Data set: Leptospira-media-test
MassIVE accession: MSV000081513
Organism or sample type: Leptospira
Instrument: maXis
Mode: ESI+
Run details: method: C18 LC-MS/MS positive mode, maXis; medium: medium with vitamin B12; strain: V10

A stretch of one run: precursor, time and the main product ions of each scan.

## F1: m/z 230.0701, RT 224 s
over 40%	105.0320 149.0587
10 to 40%	150.0606 179.0013 197.0129 215.0220
up to 10%	95.0464 106.0331 216.0286

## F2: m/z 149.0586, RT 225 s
over 40%	105.0326
10 to 40%	77.0352 95.0475 149.0578
up to 10%	106.0358

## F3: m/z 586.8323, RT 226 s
over 40%	89.0572 133.0849 305.1591 349.1868 393.2097 437.2334
10 to 40%	87.0409 99.0439 111.0387 113.0577 155.0686 177.1124 199.0962 217.1043 261.1256 287.1482 331.1714 371.2223 459.2248 481.2574 558.0150 564.2862

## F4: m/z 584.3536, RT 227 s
over 40%	89.0564 133.0843 305.1573 393.2118 437.2383
10 to 40%	87.0418 95.0457 111.0455 155.0670 173.0760 177.1147 199.0987 217.1066 239.1525 243.1240 261.1338 481.2602 558.0289 564.2855

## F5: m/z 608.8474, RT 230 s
over 40%	89.0552 133.0858
10 to 40%	87.0415 113.0597 134.0869 137.0583 155.0695 175.0946 177.1131 217.1056 283.1763 287.1565 305.1502 327.1958 331.1759 349.1855 393.2118 437.2386 481.2622

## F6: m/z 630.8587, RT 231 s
over 40%	89.0567 133.0834
10 to 40%	87.0407 99.0421 129.0530 137.0587 177.1128 199.0936 217.1079 221.1353 239.1486 261.1309 287.1543 305.1619 349.1848 393.2114 437.2339 438.2542 481.2625 525.2910 608.3116 608.8208

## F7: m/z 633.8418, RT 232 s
over 40%	630.3281 630.8266 633.8389
10 to 40%	87.0407 89.0571 133.0856 349.1853 393.2083 437.2377 631.3292
up to 10%	199.0981 261.1337 283.1783 287.1494 305.1595 419.2259 481.2536 482.2710 608.3177 631.8322

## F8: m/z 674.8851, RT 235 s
over 40%	133.0847 481.2660
10 to 40%	87.0405 89.0562 111.0419 155.0698 177.1133 217.1026 243.1265 261.1314 283.1761 287.1473 305.1667 349.1834 375.2043 393.2135 437.2369 525.2894

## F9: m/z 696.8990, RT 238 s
over 40%	89.0566 133.0854 177.1128
10 to 40%	87.0414 111.0417 134.0854 137.0583 155.0706 178.1147 199.0997 239.1497 305.1555 327.1984 349.1842 371.2347 375.2067 393.2123 415.2584 437.2411 481.2608 525.2706 526.2938

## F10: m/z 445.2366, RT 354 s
over 40%	285.2428 405.2029
10 to 40%	195.0029 308.9453 387.1931 421.1668 439.1809
up to 10%	120.9625 154.9399 190.9609 210.9707 228.9771 270.9313 286.2466 290.9330 325.2356 326.9584 364.9691 406.1804 406.2140

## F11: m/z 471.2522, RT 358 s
over 40%	311.2594
10 to 40%	120.9643 164.0070 312.2614 431.2185 447.1847
up to 10%	83.0823 95.0792 140.0694 149.1318 195.0023 237.2236 285.2407 308.9490 311.1936 333.2430 429.1684 432.2239 448.1845

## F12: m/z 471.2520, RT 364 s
over 40%	311.2586 431.2193 447.1831
10 to 40%	228.9798 448.1874 465.1942
up to 10%	120.9647 154.9418 172.9518 190.9653 195.0031 210.9683 246.9888 308.9466 311.1911 312.2599 326.9572 329.2021 351.2529 413.2052 429.1721 432.2207

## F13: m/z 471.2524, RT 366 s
over 40%	311.2592 431.2176 447.1831
10 to 40%	228.9779 308.9472 312.2625 413.2096 429.1747 432.2227 448.1889 465.1925
up to 10%	120.9633 136.9306 154.9440 172.9538 190.9633 195.0015 210.9674 311.1911 329.2025 351.2523 391.1569

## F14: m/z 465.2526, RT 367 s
over 40%	419.2194 420.2206 447.1831
10 to 40%	195.0031 299.2579 311.2600 401.2077
up to 10%	120.9617 140.0689 210.9689 246.9897 300.2583 308.9450 329.2024 339.2558 340.2559 402.2138 435.1752 448.1911 453.1975 462.2430

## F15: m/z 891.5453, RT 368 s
over 40%	299.2587 311.2594 440.2776 452.2802
10 to 40%	300.2700 312.2639 422.2693 434.2672 441.2827 453.2804
up to 10%	155.0134 216.0607 280.2603 379.2262 391.2260 423.2711 435.2749 454.2788

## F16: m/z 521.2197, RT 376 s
over 40%	447.1825
10 to 40%	228.9769 429.1730 448.1818
up to 10%	136.9294 154.9387 190.9623 192.9589 207.9988 246.9891 311.1917 311.2570 329.0775 329.2004 465.1952 521.2135

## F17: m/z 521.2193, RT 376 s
over 40%	447.1819
10 to 40%	207.9971 228.9796 429.1730 448.1856 465.1961
up to 10%	123.1135 172.9544 190.9633 192.9602 210.9717 246.9920 311.1866 311.2579 313.2747 329.1989 449.1849 466.1922 521.2235

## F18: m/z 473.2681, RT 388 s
over 40%	313.2755 433.2339
10 to 40%	308.9459 326.9594 364.9715 415.2239 434.2348 449.1971 467.2084
up to 10%	136.9298 154.9406 172.9535 190.9629 195.0012 228.9774 246.9874 270.9299 290.9367 314.2805 431.1937 450.2004 468.2099

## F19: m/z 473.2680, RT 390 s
over 40%	313.2764 433.2349
10 to 40%	195.0042 228.9780 308.9468 364.9709 415.2226 434.2377 449.1997 467.2090
up to 10%	120.9654 136.9336 154.9393 172.9518 190.9615 210.9661 246.9881 314.2800 326.9576 353.2661 450.2038 468.2149

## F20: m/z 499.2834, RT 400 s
over 40%	459.2513
10 to 40%	195.0047 313.2762 325.2735 339.2917 441.2393 460.2508 475.2213
up to 10%	83.0840 120.9653 155.0121 326.2791 340.2944 379.2793 442.2388

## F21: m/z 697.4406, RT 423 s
over 40%	144.0651 322.2396 370.2625
10 to 40%	126.0512 323.2435 352.2544 585.4492 586.4512
up to 10%	96.0409 109.0253 145.0689 146.0717 216.1948 226.2145 292.2236 310.2395 311.2375 353.2542 371.2618 567.4272

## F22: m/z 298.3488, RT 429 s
over 40%	298.3488
10 to 40%	158.1893
up to 10%	95.0825 167.0217 186.2157

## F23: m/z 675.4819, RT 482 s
over 40%	349.2364
10 to 40%	350.2400
up to 10%	133.0850 353.2636 673.4513

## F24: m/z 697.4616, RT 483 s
over 40%	371.2169
10 to 40%	311.2990 372.2223
up to 10%	133.0845

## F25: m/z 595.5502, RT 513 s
over 40%	595.5505
up to 10%	131.0844 313.2900 577.5540 578.5418

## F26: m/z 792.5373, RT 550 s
over 40%	311.2610 364.2854 366.3021
10 to 40%	313.2760 365.2849 367.3073 382.2987 756.5143 774.5350
up to 10%	312.2610 314.2785 348.2895 384.3129 446.2633 775.5380

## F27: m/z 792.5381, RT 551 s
over 40%	311.2589 364.2864 366.3023
10 to 40%	313.2727 314.2802 367.3045 384.3158 774.5303
up to 10%	312.2631 365.2902 368.3183 382.3021 756.5095 775.5266

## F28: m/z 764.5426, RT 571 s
over 40%	313.2742 354.3015
10 to 40%	336.2925 337.2939 355.3063 764.5533
up to 10%	98.0572 308.2913 314.2798 356.3101 372.3069 746.5353

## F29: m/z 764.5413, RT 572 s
over 40%	313.2737 354.3026
10 to 40%	336.2905 355.3053 764.5504
up to 10%	98.0566 314.2792 337.2912 372.3181

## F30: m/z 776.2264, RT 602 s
over 40%	299.0639 355.0712 359.0308 371.1024
10 to 40%	223.0643 225.0436 281.0528 285.0095 297.0855 300.0652 356.0721 357.0694 360.0283 372.1062 373.0926 429.0907 430.0947
up to 10%	224.0643 286.0080 341.0226 342.0223 361.0307

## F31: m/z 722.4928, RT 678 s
over 40%	495.2687 551.3300 607.3924 663.4542 685.4364
10 to 40%	496.2722 552.3338 608.3967 664.4583 686.4373
up to 10%	439.2065 553.3322 609.3993 665.4632

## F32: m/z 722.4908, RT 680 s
over 40%	495.2660 551.3288 607.3926 663.4536 685.4338
10 to 40%	439.2040 496.2707 552.3326 608.3957 664.4583 686.4395
up to 10%	553.3378 609.3956 665.4569
